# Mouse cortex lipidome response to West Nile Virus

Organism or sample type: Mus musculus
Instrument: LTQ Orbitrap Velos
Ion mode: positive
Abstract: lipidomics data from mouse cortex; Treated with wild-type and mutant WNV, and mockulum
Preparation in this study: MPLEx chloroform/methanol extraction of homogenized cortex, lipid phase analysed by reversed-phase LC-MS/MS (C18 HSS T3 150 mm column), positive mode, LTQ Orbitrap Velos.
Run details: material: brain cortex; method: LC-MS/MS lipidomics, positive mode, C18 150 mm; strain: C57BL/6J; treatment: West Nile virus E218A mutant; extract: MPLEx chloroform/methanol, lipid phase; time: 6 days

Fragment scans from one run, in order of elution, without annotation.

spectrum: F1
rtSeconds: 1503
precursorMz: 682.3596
m_z: [338.284, 365.972, 401.216, 441.340, 449.272, 510.416, 541.434, 584.812, 597.106, 613.767, 614.595, 637.630, 639.258, 664.561]
relInt: [0.098, 0.088, 0.119, 0.103, 0.192, 1.000, 0.096, 0.144, 0.139, 0.148, 0.155, 0.099, 0.159, 0.162]

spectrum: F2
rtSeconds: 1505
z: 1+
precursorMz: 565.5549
m_z: [249.314, 265.160, 267.311, 282.251, 283.272, 284.218, 393.305, 547.381, 548.476]
relInt: [0.026, 0.026, 0.028, 0.572, 1.000, 0.625, 0.056, 0.031, 0.036]

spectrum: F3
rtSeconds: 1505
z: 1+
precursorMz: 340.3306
m_z: [95.086, 109.101, 122.923, 128.953, 129.111, 153.844, 183.908, 209.974, 211.261, 234.918, 247.123]
relInt: [0.682, 0.472, 0.278, 1.000, 0.407, 0.324, 0.407, 0.306, 0.301, 0.386, 0.367]

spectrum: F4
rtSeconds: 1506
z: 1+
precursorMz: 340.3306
m_z: [153.173, 177.127, 218.955, 228.097, 263.018, 268.920, 295.257, 312.265, 322.358, 323.219, 324.754]
relInt: [0.167, 0.283, 0.321, 0.375, 0.158, 0.277, 0.278, 0.613, 1.000, 0.723, 0.241]

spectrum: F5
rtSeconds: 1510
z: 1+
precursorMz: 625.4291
m_z: [282.227, 339.267, 343.948, 406.246, 407.248, 501.375, 540.190, 578.472, 580.360, 580.964, 589.721, 606.874, 607.564, 608.298]
relInt: [0.191, 0.352, 0.119, 0.546, 1.000, 0.178, 0.352, 0.315, 0.165, 0.223, 0.125, 0.298, 0.278, 0.259]

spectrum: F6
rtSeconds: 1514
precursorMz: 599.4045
m_z: [101.919, 132.079, 135.836, 153.901, 188.895, 202.192, 219.174, 220.177, 221.180, 295.741, 313.273, 342.023]
relInt: [0.021, 0.021, 0.024, 0.020, 0.020, 0.021, 0.898, 1.000, 0.379, 0.024, 0.024, 0.025]

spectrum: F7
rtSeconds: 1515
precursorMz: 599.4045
m_z: [177.104, 261.290, 269.221, 313.155, 320.135, 331.328, 344.195, 357.839, 513.799, 525.242, 543.275, 549.500, 554.497, 581.527]
relInt: [0.340, 0.295, 0.720, 0.896, 0.378, 0.432, 0.258, 0.260, 0.265, 0.581, 1.000, 0.419, 0.363, 0.686]

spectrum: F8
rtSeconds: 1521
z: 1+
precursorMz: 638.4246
m_z: [128.955, 209.002, 337.023, 338.028, 339.027, 341.301, 372.122, 394.091, 395.091, 526.182, 527.184, 551.081, 582.243, 583.248]
relInt: [0.052, 0.057, 0.072, 0.080, 0.084, 0.098, 0.056, 0.095, 0.100, 0.220, 0.422, 0.053, 0.247, 1.000]

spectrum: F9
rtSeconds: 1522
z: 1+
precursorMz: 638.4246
m_z: [189.077, 271.336, 281.166, 341.330, 342.191, 355.277, 363.298, 367.327, 481.426, 485.231, 526.370, 582.429, 583.285, 584.350]
relInt: [0.031, 0.030, 0.029, 0.034, 0.060, 0.086, 0.028, 0.035, 0.032, 0.044, 0.039, 0.555, 1.000, 0.070]

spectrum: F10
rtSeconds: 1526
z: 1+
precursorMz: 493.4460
m_z: [398.830, 403.399, 405.116, 411.081, 419.194, 421.476, 431.224, 435.332, 439.526, 448.430, 453.074, 461.379, 475.359, 476.529]
relInt: [0.102, 0.215, 0.235, 0.359, 0.151, 0.676, 0.136, 0.468, 0.210, 0.245, 0.101, 0.252, 1.000, 0.104]

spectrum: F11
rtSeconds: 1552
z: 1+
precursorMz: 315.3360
m_z: [142.886, 171.034, 172.992, 175.159, 187.020, 203.166, 231.228, 243.252, 255.156, 257.023, 269.278, 279.191, 282.999, 297.230]
relInt: [0.085, 0.085, 0.090, 0.084, 0.204, 0.105, 0.138, 0.171, 0.225, 0.118, 0.327, 0.093, 0.129, 1.000]

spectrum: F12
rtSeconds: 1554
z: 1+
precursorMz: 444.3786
m_z: [165.010, 176.931, 268.080, 302.118, 325.405, 369.342, 381.271, 384.239, 388.418, 399.416, 426.336, 427.351, 428.818, 435.000]
relInt: [0.186, 0.103, 0.099, 0.158, 0.152, 0.112, 0.620, 0.423, 0.096, 1.000, 0.169, 0.426, 0.343, 0.224]

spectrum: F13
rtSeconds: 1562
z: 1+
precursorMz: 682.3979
m_z: [297.125, 353.187, 525.217, 581.279, 637.341]
relInt: [0.020, 0.285, 0.065, 0.479, 1.000]

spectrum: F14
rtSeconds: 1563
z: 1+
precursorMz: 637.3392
m_z: [165.031, 229.098, 239.082, 241.062, 297.125, 353.187, 393.086, 525.151, 525.221, 581.196, 581.282, 637.342]
relInt: [0.150, 0.028, 0.022, 0.071, 0.130, 1.000, 0.034, 0.039, 0.246, 0.058, 0.898, 0.843]

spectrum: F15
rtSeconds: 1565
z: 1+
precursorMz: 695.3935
m_z: [211.078, 339.115, 355.365, 356.368, 419.514, 479.362, 594.452, 596.655, 613.497, 623.413, 639.225, 657.541, 677.571, 684.217]
relInt: [0.454, 0.689, 0.562, 0.684, 0.531, 0.730, 1.000, 0.893, 0.522, 0.733, 0.835, 0.773, 0.766, 0.433]

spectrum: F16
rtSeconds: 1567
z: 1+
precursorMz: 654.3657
m_z: [211.170, 228.132, 301.220, 341.386, 368.298, 369.689, 374.970, 394.140, 484.559, 567.422, 569.421, 593.176, 636.600, 637.248]
relInt: [0.339, 0.272, 0.394, 0.385, 0.254, 0.334, 0.334, 0.370, 0.400, 0.666, 0.328, 0.250, 0.254, 1.000]

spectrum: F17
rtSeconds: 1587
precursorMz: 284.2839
m_z: [97.123, 136.156, 150.167, 164.115, 165.132, 170.215, 171.138, 199.249, 213.166, 247.260, 249.238, 265.267, 266.280, 267.258]
relInt: [0.030, 0.028, 0.033, 0.039, 0.031, 0.035, 0.031, 0.036, 0.046, 0.082, 0.462, 0.045, 1.000, 0.927]

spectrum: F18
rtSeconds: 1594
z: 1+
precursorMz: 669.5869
m_z: [296.176, 341.336, 401.420, 417.455, 428.520, 553.600, 558.258, 583.368, 601.337, 611.227, 613.341, 614.403, 626.372, 652.654]
relInt: [0.100, 0.088, 0.114, 0.151, 0.079, 0.142, 0.209, 0.153, 0.273, 0.149, 1.000, 0.107, 0.153, 0.161]

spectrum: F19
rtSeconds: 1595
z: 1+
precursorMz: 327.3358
m_z: [98.984, 128.978, 183.162, 233.035, 233.975, 279.238, 290.164]
relInt: [1.000, 0.188, 0.233, 0.295, 0.155, 0.186, 0.197]

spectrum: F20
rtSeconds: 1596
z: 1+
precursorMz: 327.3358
m_z: [113.034, 123.105, 129.041, 229.899, 235.152, 251.007, 253.201, 255.296, 263.279, 281.315, 285.083, 299.213, 309.365, 310.193]
relInt: [0.064, 0.076, 0.087, 0.063, 0.071, 1.000, 0.093, 0.123, 0.078, 0.540, 0.102, 0.113, 0.265, 0.111]

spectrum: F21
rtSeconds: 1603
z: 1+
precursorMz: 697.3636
m_z: [323.263, 393.165, 405.397, 455.310, 556.405, 573.589, 577.541, 599.550, 637.338, 638.390, 639.590, 652.384, 678.541, 679.530]
relInt: [0.032, 0.026, 0.022, 0.051, 0.034, 0.041, 0.133, 1.000, 0.455, 0.129, 0.075, 0.078, 0.028, 0.117]

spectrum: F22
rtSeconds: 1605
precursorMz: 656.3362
m_z: [145.163, 157.109, 177.008, 227.032, 308.975, 315.031, 336.718, 342.322, 489.664, 581.437, 599.477, 628.514, 637.810, 639.348]
relInt: [0.463, 0.482, 0.407, 0.498, 0.625, 0.860, 0.785, 0.705, 0.649, 1.000, 0.367, 0.756, 0.375, 0.478]

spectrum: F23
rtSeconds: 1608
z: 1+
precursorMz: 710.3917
m_z: [427.433, 441.427, 445.111, 536.613, 538.810, 589.655, 611.667, 612.396, 613.744, 626.431, 651.521, 652.334, 694.503, 705.103]
relInt: [0.371, 0.567, 0.487, 0.410, 0.541, 0.420, 0.397, 0.828, 0.585, 0.370, 0.958, 1.000, 0.368, 0.552]

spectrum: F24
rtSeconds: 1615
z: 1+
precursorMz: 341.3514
m_z: [151.128, 170.206, 172.216, 187.151, 212.233, 227.165, 239.243, 257.174, 267.236, 269.327, 273.312, 295.353, 296.194, 323.277]
relInt: [0.162, 0.102, 0.107, 0.202, 0.104, 0.101, 0.166, 0.192, 0.575, 0.286, 0.143, 0.125, 0.181, 1.000]

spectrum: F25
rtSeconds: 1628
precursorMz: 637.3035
m_z: [133.086, 147.116, 239.045, 337.023, 353.186, 393.085, 449.148, 469.116, 525.179, 581.240, 637.303]
relInt: [0.022, 0.036, 0.015, 0.108, 0.019, 0.233, 0.063, 0.052, 0.271, 0.577, 1.000]

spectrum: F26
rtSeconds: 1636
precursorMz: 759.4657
m_z: [217.191, 219.171, 282.013, 430.219, 468.242, 504.217, 524.347, 605.707, 629.430, 630.313, 685.645, 686.466, 741.671, 742.510]
relInt: [0.073, 0.207, 0.052, 0.059, 0.308, 0.084, 1.000, 0.071, 0.133, 0.575, 0.095, 0.154, 0.166, 0.092]

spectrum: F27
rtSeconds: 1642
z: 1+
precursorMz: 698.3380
m_z: [99.026, 218.117, 329.096, 330.100, 353.000, 409.063, 410.068, 485.094, 486.099, 541.157, 542.159, 597.220, 598.222, 654.285]
relInt: [0.154, 0.088, 0.207, 0.146, 0.079, 0.176, 0.157, 0.051, 0.085, 0.292, 0.757, 0.245, 1.000, 0.257]

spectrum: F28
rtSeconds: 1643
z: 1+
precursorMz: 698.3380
m_z: [371.337, 429.197, 451.241, 505.417, 557.535, 558.646, 600.625, 601.589, 616.965, 638.476, 639.285, 641.359, 654.602, 681.480]
relInt: [0.174, 0.077, 0.077, 0.105, 0.174, 0.107, 1.000, 0.538, 0.136, 0.103, 0.384, 0.189, 0.278, 0.329]

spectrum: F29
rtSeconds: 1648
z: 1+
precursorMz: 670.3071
m_z: [339.281, 358.339, 481.481, 489.062, 569.889, 572.696, 573.627, 612.758, 614.344, 625.672, 628.812, 638.445, 652.759, 654.045]
relInt: [0.663, 0.268, 0.365, 0.308, 0.317, 0.531, 0.710, 0.304, 0.282, 0.319, 0.305, 0.338, 1.000, 0.487]

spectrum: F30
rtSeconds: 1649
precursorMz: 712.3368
m_z: [414.794, 459.467, 505.913, 567.329, 591.612, 623.980, 653.401, 654.576, 666.588, 679.699, 693.670, 694.489, 700.614, 703.568]
relInt: [0.399, 0.400, 0.536, 0.316, 0.417, 0.373, 0.331, 0.881, 0.374, 0.352, 0.807, 1.000, 0.528, 0.318]

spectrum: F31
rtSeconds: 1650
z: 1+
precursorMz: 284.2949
m_z: [137.147, 142.115, 143.122, 151.189, 165.208, 171.196, 178.214, 199.213, 213.212, 247.267, 248.312, 249.247, 266.245, 267.256]
relInt: [0.034, 0.033, 0.045, 0.029, 0.037, 0.036, 0.029, 0.035, 0.026, 0.060, 0.417, 0.477, 0.655, 1.000]

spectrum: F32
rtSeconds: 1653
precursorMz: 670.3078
m_z: [313.346, 398.177, 413.493, 557.259, 571.672, 585.029, 586.297, 607.923, 612.107, 613.498, 614.463, 651.687, 652.529, 653.526]
relInt: [0.181, 0.214, 0.212, 0.161, 0.174, 0.371, 0.149, 0.230, 0.246, 0.462, 1.000, 0.308, 0.661, 0.251]

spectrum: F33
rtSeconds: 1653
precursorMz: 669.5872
m_z: [177.169, 301.230, 330.244, 369.286, 413.190, 463.339, 513.476, 549.003, 571.795, 611.532, 613.329, 614.604, 651.556, 652.218]
relInt: [0.051, 0.029, 0.046, 0.032, 0.074, 0.058, 0.033, 0.046, 0.039, 0.103, 1.000, 0.120, 0.096, 0.065]

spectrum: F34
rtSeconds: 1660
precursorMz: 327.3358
m_z: [98.984, 137.024, 206.888, 215.069, 256.038, 270.264, 300.820, 302.877]
relInt: [1.000, 0.403, 0.292, 0.955, 0.282, 0.310, 0.341, 0.324]

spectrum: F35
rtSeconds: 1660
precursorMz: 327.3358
m_z: [133.049, 136.950, 139.061, 175.063, 221.188, 228.126, 251.014, 267.216, 281.183, 283.199, 285.305, 293.177, 309.230, 310.213]
relInt: [0.056, 0.051, 0.086, 0.172, 0.051, 0.054, 1.000, 0.187, 0.559, 0.061, 0.142, 0.047, 0.435, 0.070]

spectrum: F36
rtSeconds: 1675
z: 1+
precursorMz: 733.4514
m_z: [183.977, 255.080, 437.676, 493.779, 502.386, 521.708, 603.690, 634.599, 648.151, 689.683, 697.476, 714.915, 715.619, 716.611]
relInt: [0.596, 0.276, 0.191, 0.377, 0.189, 0.410, 0.206, 0.486, 0.478, 1.000, 0.532, 0.293, 0.601, 0.473]

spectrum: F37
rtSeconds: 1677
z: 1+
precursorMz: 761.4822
m_z: [125.000, 135.080, 149.096, 151.075, 163.148, 179.143, 184.073, 185.077, 189.127, 191.143, 207.137, 452.216]
relInt: [0.028, 0.115, 0.043, 0.346, 0.040, 0.024, 0.930, 0.102, 0.030, 1.000, 0.271, 0.026]

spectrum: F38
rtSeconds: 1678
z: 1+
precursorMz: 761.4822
m_z: [183.966, 207.048, 219.061, 410.155, 548.181, 604.432, 642.403, 660.326, 698.413, 716.436, 717.042, 743.526]
relInt: [0.070, 0.072, 0.029, 0.067, 0.085, 0.034, 0.041, 0.113, 0.691, 1.000, 0.037, 0.033]

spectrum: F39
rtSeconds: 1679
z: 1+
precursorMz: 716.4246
m_z: [191.122, 207.173, 285.239, 410.171, 508.352, 546.791, 548.356, 604.342, 659.270, 660.415, 680.389, 697.628, 698.504, 699.589]
relInt: [0.142, 0.538, 0.072, 1.000, 0.060, 0.054, 0.536, 0.304, 0.053, 0.326, 0.057, 0.059, 0.166, 0.055]

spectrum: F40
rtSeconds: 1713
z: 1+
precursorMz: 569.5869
m_z: [111.109, 202.863, 284.295, 285.183, 285.298, 286.300, 299.791, 409.940]
relInt: [0.032, 0.036, 0.508, 0.063, 1.000, 0.418, 0.033, 0.037]

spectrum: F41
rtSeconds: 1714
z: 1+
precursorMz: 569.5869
m_z: [284.261, 285.261, 286.247]
relInt: [0.465, 1.000, 0.505]

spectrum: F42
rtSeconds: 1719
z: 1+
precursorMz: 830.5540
m_z: [183.999, 362.262, 496.391, 634.525, 650.497, 689.618, 771.504, 794.627, 812.586, 813.426]
relInt: [0.176, 0.053, 0.129, 0.038, 0.037, 0.031, 0.043, 0.098, 1.000, 0.028]

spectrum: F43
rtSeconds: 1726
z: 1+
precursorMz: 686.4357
m_z: [403.227, 419.104, 429.178, 496.431, 504.656, 545.446, 546.450, 589.597, 623.559, 626.985, 631.404, 654.829, 664.884, 669.826]
relInt: [0.222, 0.351, 0.133, 0.146, 0.196, 1.000, 0.192, 0.131, 0.204, 0.386, 0.136, 0.132, 0.169, 0.237]

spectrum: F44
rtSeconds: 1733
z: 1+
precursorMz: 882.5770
m_z: [184.048, 341.338, 661.647, 679.590, 697.551, 738.600, 741.681, 766.564, 794.468, 795.667, 823.538, 839.474, 846.627, 864.604]
relInt: [0.141, 0.023, 0.025, 0.026, 0.163, 0.039, 0.038, 0.146, 0.023, 0.153, 0.120, 0.028, 0.466, 1.000]

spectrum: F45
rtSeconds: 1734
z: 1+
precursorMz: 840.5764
m_z: [184.076, 208.077, 655.683, 663.587, 699.570, 717.581, 742.687, 753.522, 781.540, 782.658, 796.444, 804.699, 822.588, 823.383]
relInt: [0.088, 0.081, 0.205, 0.077, 0.256, 0.104, 0.110, 0.313, 0.230, 0.117, 0.094, 0.134, 1.000, 0.105]

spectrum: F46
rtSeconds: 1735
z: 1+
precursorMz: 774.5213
m_z: [184.117, 209.074, 260.027, 313.272, 434.284, 462.198, 477.769, 489.354, 518.392, 540.505, 676.613, 731.569, 756.585, 763.857]
relInt: [0.309, 0.268, 0.351, 0.243, 0.251, 0.246, 0.300, 0.323, 0.418, 0.283, 0.904, 0.360, 1.000, 0.263]

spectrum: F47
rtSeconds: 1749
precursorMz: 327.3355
m_z: [155.063, 175.036, 235.094, 247.239, 250.954, 253.267, 263.193, 267.121, 268.316, 281.286, 282.248, 299.291, 309.208, 310.329]
relInt: [0.045, 0.042, 0.030, 0.028, 1.000, 0.049, 0.040, 0.067, 0.061, 0.185, 0.064, 0.082, 0.251, 0.053]

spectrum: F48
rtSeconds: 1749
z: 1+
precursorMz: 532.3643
m_z: [110.059, 128.953, 164.843, 191.143, 213.124, 351.752, 369.336, 375.171, 397.133, 431.234, 471.284, 487.297, 489.294, 496.760]
relInt: [0.060, 0.056, 0.051, 0.155, 0.324, 0.047, 0.064, 1.000, 0.054, 0.904, 0.162, 0.256, 0.784, 0.050]

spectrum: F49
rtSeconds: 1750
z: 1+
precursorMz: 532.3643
m_z: [431.176, 469.452, 471.402, 472.453, 487.269, 488.151, 489.325, 514.618, 515.474, 523.454]
relInt: [0.148, 0.029, 0.284, 0.025, 1.000, 0.035, 0.119, 0.087, 0.051, 0.026]

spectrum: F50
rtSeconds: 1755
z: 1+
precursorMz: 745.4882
m_z: [191.109, 410.158, 532.252, 554.404, 555.391, 588.385, 621.599, 644.400, 646.479, 647.634, 700.605, 728.606, 729.947, 733.189]
relInt: [0.687, 0.315, 0.173, 0.279, 1.000, 0.264, 0.121, 0.899, 0.114, 0.243, 0.804, 0.131, 0.140, 0.108]

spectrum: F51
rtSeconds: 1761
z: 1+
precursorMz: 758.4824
m_z: [128.953, 149.045, 184.073, 221.084, 225.039, 227.199, 255.229, 281.051, 299.060, 341.019, 341.304, 355.070, 359.028, 415.034]
relInt: [0.050, 0.136, 1.000, 0.102, 0.061, 0.060, 0.073, 0.144, 0.193, 0.052, 0.072, 0.079, 0.171, 0.084]

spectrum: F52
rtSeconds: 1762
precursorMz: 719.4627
m_z: [135.080, 136.083, 149.096, 150.099, 163.148, 164.150, 184.073, 191.143, 192.146, 193.149, 437.208, 463.219, 621.481, 719.459]
relInt: [0.142, 0.058, 0.043, 0.034, 0.034, 0.022, 0.040, 1.000, 0.747, 0.147, 0.032, 0.064, 0.055, 0.332]

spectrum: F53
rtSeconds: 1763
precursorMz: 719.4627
m_z: [380.240, 437.286, 463.268, 533.362, 534.290, 571.436, 575.099, 621.582, 637.379, 645.683, 646.469, 676.766, 701.565, 702.434]
relInt: [0.106, 0.239, 0.330, 0.114, 0.210, 0.098, 0.085, 1.000, 0.083, 0.141, 0.157, 0.084, 0.357, 0.308]

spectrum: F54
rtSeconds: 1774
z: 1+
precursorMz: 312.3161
m_z: [150.177, 165.213, 199.182, 228.245, 242.180, 256.227, 275.269, 276.223, 277.258, 294.256, 295.273, 312.312]
relInt: [0.021, 0.022, 0.026, 0.023, 0.024, 0.027, 0.049, 0.042, 0.485, 0.070, 1.000, 0.165]

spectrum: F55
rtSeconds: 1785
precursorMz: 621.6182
m_z: [177.088, 184.061, 200.252, 289.097, 341.343, 351.188, 511.999, 532.179, 535.920, 560.564, 561.621, 566.514, 577.413, 603.410]
relInt: [0.304, 0.224, 0.182, 0.278, 0.341, 0.216, 0.627, 0.320, 1.000, 0.207, 0.200, 0.178, 0.291, 0.699]

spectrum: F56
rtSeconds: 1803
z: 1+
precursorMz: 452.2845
m_z: [295.258, 303.257, 366.970, 371.119, 389.231, 392.403, 394.268, 396.028, 406.320, 407.266, 410.424, 415.697, 434.476, 435.351]
relInt: [0.090, 0.063, 0.092, 0.099, 0.083, 0.065, 0.141, 0.058, 0.057, 1.000, 0.061, 0.166, 0.192, 0.222]

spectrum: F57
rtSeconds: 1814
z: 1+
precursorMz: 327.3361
m_z: [175.015, 227.102, 244.935, 250.929, 253.199, 255.132, 257.252, 261.306, 267.062, 268.740, 271.172, 281.226, 282.202, 309.262]
relInt: [0.072, 0.031, 0.035, 1.000, 0.046, 0.032, 0.058, 0.050, 0.034, 0.051, 0.046, 0.086, 0.040, 0.158]

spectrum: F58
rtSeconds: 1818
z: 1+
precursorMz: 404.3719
m_z: [104.992, 128.953, 137.018, 206.072, 207.076, 208.068, 320.212, 321.217, 322.210, 329.242, 330.245, 386.340, 387.264, 388.256]
relInt: [0.042, 0.061, 0.301, 0.058, 0.086, 0.042, 0.061, 0.206, 0.096, 0.169, 1.000, 0.049, 0.271, 0.098]

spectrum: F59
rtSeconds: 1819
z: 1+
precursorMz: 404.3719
m_z: [137.038, 206.095, 207.060, 247.105, 320.280, 321.249, 329.319, 330.329, 341.276, 344.356, 359.140, 369.373, 386.350, 387.372]
relInt: [0.111, 0.030, 0.069, 0.029, 0.039, 0.127, 0.197, 1.000, 0.041, 0.055, 0.079, 0.033, 0.138, 0.221]

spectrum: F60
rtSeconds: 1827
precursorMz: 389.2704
m_z: [170.039, 184.141, 186.236, 206.050, 306.179, 371.302, 372.247, 389.270]
relInt: [0.109, 0.022, 0.034, 0.283, 0.473, 0.029, 1.000, 0.543]

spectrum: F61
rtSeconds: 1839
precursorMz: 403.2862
m_z: [170.029, 200.257, 206.010, 230.124, 264.290, 272.278, 320.197, 342.295, 356.355, 366.316, 367.398, 384.346, 385.318, 386.244]
relInt: [0.089, 0.030, 0.297, 0.027, 0.034, 0.040, 0.464, 0.027, 0.027, 0.375, 0.088, 0.588, 0.195, 1.000]

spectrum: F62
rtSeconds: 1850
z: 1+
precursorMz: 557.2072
m_z: [183.122, 340.080, 538.393, 539.590, 540.231]
relInt: [0.123, 0.112, 0.025, 0.143, 1.000]

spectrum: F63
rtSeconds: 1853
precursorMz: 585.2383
m_z: [341.232, 413.387, 491.134, 521.597, 522.483, 527.265, 539.440, 540.628, 541.515, 549.474, 566.586, 567.501, 568.473, 576.634]
relInt: [0.094, 0.059, 0.072, 0.343, 0.232, 0.052, 0.110, 0.074, 0.050, 0.058, 0.071, 0.172, 0.091, 1.000]

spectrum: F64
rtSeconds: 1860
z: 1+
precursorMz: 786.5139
m_z: [170.096, 184.073, 207.997, 208.070, 225.095, 236.125, 305.122, 341.301, 383.329, 395.315, 571.246, 645.418, 726.364, 743.396]
relInt: [0.062, 1.000, 0.098, 0.160, 0.060, 0.120, 0.108, 0.072, 0.067, 0.088, 0.073, 0.285, 0.191, 0.427]

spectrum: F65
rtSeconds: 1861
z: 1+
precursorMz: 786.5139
m_z: [184.052, 433.523, 477.469, 562.368, 563.470, 645.520, 663.501, 688.549, 727.643, 743.581, 744.393, 765.058, 768.555, 769.678]
relInt: [0.068, 0.048, 0.050, 0.280, 0.037, 0.316, 0.109, 0.046, 0.104, 1.000, 0.060, 0.048, 0.126, 0.110]

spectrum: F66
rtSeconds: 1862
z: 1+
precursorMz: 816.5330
m_z: [310.332, 341.333, 631.589, 639.521, 658.587, 675.580, 716.619, 729.540, 737.615, 755.564, 773.601, 780.512, 798.630, 799.543]
relInt: [0.026, 0.029, 0.035, 0.054, 0.026, 0.124, 0.055, 0.063, 0.051, 0.038, 0.049, 0.208, 1.000, 0.088]

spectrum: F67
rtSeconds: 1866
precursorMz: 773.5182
m_z: [225.008, 225.974, 342.304, 504.538, 549.427, 630.708, 632.489, 633.321, 650.536, 675.617, 729.466, 730.472, 755.486, 756.640]
relInt: [0.106, 0.025, 0.027, 0.032, 0.087, 0.022, 0.068, 0.033, 0.083, 0.052, 0.060, 0.938, 0.090, 1.000]

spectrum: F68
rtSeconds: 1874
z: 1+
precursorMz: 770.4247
m_z: [206.059, 223.040, 341.380, 548.368, 629.462, 647.489, 727.427, 752.837, 753.604]
relInt: [0.028, 0.111, 0.027, 0.227, 0.156, 0.089, 1.000, 0.024, 0.080]

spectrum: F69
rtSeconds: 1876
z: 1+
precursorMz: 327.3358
m_z: [95.085, 98.984, 128.953, 153.070, 164.920, 174.991, 175.834, 201.901, 210.997, 233.036, 234.037, 251.048, 306.875, 325.067]
relInt: [0.047, 1.000, 0.077, 0.088, 0.159, 0.176, 0.046, 0.041, 0.041, 0.192, 0.055, 0.047, 0.039, 0.039]

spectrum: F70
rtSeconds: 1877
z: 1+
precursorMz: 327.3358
m_z: [227.230, 245.027, 250.970, 253.263, 255.151, 263.031, 267.166, 268.244, 271.294, 281.244, 285.222, 291.293, 299.324, 309.189]
relInt: [0.035, 0.046, 1.000, 0.047, 0.035, 0.039, 0.110, 0.041, 0.063, 0.212, 0.066, 0.039, 0.044, 0.216]

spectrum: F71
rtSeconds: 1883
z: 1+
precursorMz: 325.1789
m_z: [128.093, 142.108, 184.180, 198.148, 205.249, 226.266, 240.217, 265.139, 269.239, 281.217, 289.344, 290.354, 307.260, 308.373]
relInt: [0.078, 0.087, 0.066, 0.113, 0.076, 0.076, 0.112, 0.116, 0.147, 0.059, 0.473, 0.373, 1.000, 0.857]

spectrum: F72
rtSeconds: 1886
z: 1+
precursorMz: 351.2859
m_z: [123.086, 137.082, 151.157, 197.767, 223.195, 233.258, 269.150, 273.102, 291.300, 292.949, 295.267, 316.302, 333.383, 334.370]
relInt: [0.055, 0.079, 0.118, 0.077, 0.057, 0.077, 0.193, 0.064, 0.268, 0.097, 0.128, 0.155, 0.348, 1.000]

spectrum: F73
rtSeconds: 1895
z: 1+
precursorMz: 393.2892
m_z: [113.137, 114.142, 149.033, 149.952, 151.015, 167.083, 168.089, 261.095, 263.140, 279.063, 280.166, 281.194, 337.096, 375.295]
relInt: [0.245, 0.257, 0.660, 0.570, 0.405, 0.182, 0.116, 0.133, 0.297, 0.184, 0.938, 1.000, 0.138, 0.141]

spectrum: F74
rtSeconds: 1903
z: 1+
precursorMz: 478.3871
m_z: [155.033, 184.022, 324.282, 341.382, 393.002, 418.192, 420.093, 422.292, 433.343, 443.316, 446.676, 460.399, 461.371, 478.380]
relInt: [0.157, 0.153, 0.151, 0.158, 0.123, 0.207, 0.202, 0.271, 0.512, 0.138, 0.166, 1.000, 0.848, 0.984]

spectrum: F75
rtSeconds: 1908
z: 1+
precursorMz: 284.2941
m_z: [150.164, 164.203, 165.137, 178.158, 185.158, 199.137, 227.186, 247.263, 248.269, 249.213, 265.261, 266.277, 267.216]
relInt: [0.032, 0.027, 0.020, 0.024, 0.025, 0.022, 0.021, 0.024, 0.495, 0.117, 0.022, 1.000, 0.239]

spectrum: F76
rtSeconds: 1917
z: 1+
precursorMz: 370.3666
m_z: [195.086, 285.085, 295.028, 298.312, 309.384, 310.301, 311.317, 325.300, 326.114, 328.198, 329.050, 352.266, 353.211, 370.371]
relInt: [0.203, 0.102, 0.091, 0.110, 0.094, 0.115, 0.204, 0.354, 0.118, 0.319, 0.346, 0.542, 0.574, 1.000]

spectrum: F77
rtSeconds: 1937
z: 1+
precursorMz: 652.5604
m_z: [210.233, 265.157, 312.306, 330.915, 342.268, 368.333, 369.247, 467.341, 591.323, 592.752, 597.486, 609.248, 610.696, 634.570]
relInt: [0.525, 0.314, 0.523, 0.330, 0.766, 1.000, 0.587, 0.422, 0.495, 0.866, 0.321, 0.879, 0.776, 0.306]

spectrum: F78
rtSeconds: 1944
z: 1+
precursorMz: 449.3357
m_z: [155.171, 185.087, 235.132, 267.134, 299.014, 366.191, 389.195, 393.276, 404.345, 417.417, 431.329, 432.500, 433.423, 449.339]
relInt: [0.034, 0.042, 0.048, 0.034, 0.040, 0.043, 0.045, 0.048, 0.052, 0.031, 0.685, 0.083, 0.080, 1.000]

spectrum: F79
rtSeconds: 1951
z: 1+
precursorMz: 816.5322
m_z: [155.010, 184.073, 185.077, 299.200, 317.209, 341.304, 395.315, 465.235, 466.241, 517.386, 633.506, 639.497, 657.506, 675.519]
relInt: [0.030, 1.000, 0.043, 0.059, 0.034, 0.286, 0.146, 0.027, 0.029, 0.029, 0.100, 0.027, 0.056, 0.057]

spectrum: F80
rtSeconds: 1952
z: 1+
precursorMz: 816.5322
m_z: [184.058, 341.324, 631.616, 639.509, 657.520, 675.498, 729.462, 737.182, 755.604, 757.575, 773.489, 780.619, 798.559, 799.707]
relInt: [0.054, 0.052, 0.100, 0.047, 0.073, 0.660, 0.163, 0.032, 0.066, 0.182, 0.091, 0.132, 1.000, 0.034]

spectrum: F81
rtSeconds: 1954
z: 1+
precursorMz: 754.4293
m_z: [363.174, 443.117, 448.528, 613.508, 631.580, 655.656, 656.622, 694.597, 695.527, 710.528, 711.494, 735.572, 736.440, 737.587]
relInt: [0.187, 0.146, 0.159, 0.208, 0.599, 0.304, 0.247, 0.339, 0.195, 0.144, 1.000, 0.184, 0.161, 0.235]

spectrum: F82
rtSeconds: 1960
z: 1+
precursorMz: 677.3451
m_z: [155.101, 184.012, 321.277, 369.228, 371.083, 392.456, 621.451, 644.559, 658.662, 659.267, 669.055]
relInt: [0.327, 0.336, 0.203, 0.264, 0.968, 0.174, 0.734, 0.379, 0.793, 0.402, 1.000]

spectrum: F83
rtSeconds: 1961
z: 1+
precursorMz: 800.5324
m_z: [184.106, 364.245, 532.408, 560.494, 615.748, 659.493, 702.654, 741.587, 757.630, 764.670, 782.649, 783.572, 791.399, 800.524]
relInt: [0.086, 0.076, 0.070, 0.078, 0.077, 0.433, 0.076, 0.226, 0.220, 0.068, 0.555, 0.067, 0.087, 1.000]

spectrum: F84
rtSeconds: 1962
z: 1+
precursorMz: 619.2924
m_z: [207.261, 263.280, 279.267, 334.258, 361.152, 417.340, 473.385, 479.286, 507.201, 516.947, 563.362, 582.714, 589.439, 601.536]
relInt: [0.025, 0.032, 0.090, 0.030, 0.068, 0.256, 0.102, 0.046, 0.122, 0.024, 0.849, 0.024, 1.000, 0.038]

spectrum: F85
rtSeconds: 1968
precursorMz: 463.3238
m_z: [178.993, 208.022, 210.041, 322.286, 323.318, 324.317, 361.266, 362.226, 379.267, 380.251, 444.317, 445.329, 446.296, 447.221]
relInt: [0.020, 0.053, 0.051, 0.274, 0.121, 0.027, 0.024, 0.053, 0.077, 0.199, 0.290, 1.000, 0.773, 0.022]

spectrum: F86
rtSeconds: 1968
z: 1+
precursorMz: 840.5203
m_z: [91.054, 93.070, 95.085, 119.085, 120.966, 124.999, 131.086, 184.073, 207.998, 294.314, 341.304, 633.580, 657.501, 699.522]
relInt: [0.038, 0.029, 0.051, 0.030, 0.090, 0.038, 0.031, 1.000, 0.188, 0.065, 0.111, 0.030, 0.048, 0.031]

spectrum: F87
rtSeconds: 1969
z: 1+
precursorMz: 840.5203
m_z: [183.984, 207.985, 482.393, 633.625, 655.600, 663.489, 699.686, 742.708, 753.664, 779.451, 781.546, 797.639, 804.557, 822.589]
relInt: [0.039, 0.056, 0.043, 0.045, 0.390, 0.058, 0.375, 0.069, 0.081, 0.037, 0.205, 0.052, 0.166, 1.000]

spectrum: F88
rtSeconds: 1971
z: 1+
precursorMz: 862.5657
m_z: [120.966, 163.111, 164.920, 184.073, 207.997, 219.173, 471.173, 491.248, 655.566, 677.547, 679.492, 721.499, 775.521, 819.479]
relInt: [0.141, 0.074, 0.116, 0.369, 1.000, 0.135, 0.113, 0.071, 0.146, 0.174, 0.115, 0.463, 0.890, 0.185]

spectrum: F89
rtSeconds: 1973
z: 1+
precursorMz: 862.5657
m_z: [207.917, 593.329, 655.545, 677.660, 721.523, 739.627, 775.607, 776.713, 777.532, 803.598, 804.577, 819.603, 826.759, 844.595]
relInt: [0.079, 0.192, 0.111, 0.279, 0.210, 0.118, 1.000, 0.048, 0.080, 0.076, 0.065, 0.270, 0.061, 0.141]

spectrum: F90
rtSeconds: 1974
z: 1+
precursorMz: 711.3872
m_z: [390.352, 405.386, 431.246, 455.369, 612.622, 613.750, 629.653, 647.333, 652.261, 653.450, 665.553, 678.868, 692.660, 693.493]
relInt: [0.427, 0.391, 0.429, 0.469, 0.513, 0.387, 0.432, 0.351, 0.776, 0.974, 0.745, 0.681, 0.945, 1.000]

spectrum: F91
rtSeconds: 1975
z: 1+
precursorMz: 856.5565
m_z: [183.126, 184.073, 207.998, 229.907, 255.972, 341.304, 444.695, 463.218, 465.236, 485.204, 572.236, 593.226, 663.973, 769.472]
relInt: [0.026, 0.808, 0.038, 0.026, 0.027, 0.048, 0.030, 0.057, 0.097, 0.066, 0.035, 0.027, 0.028, 1.000]
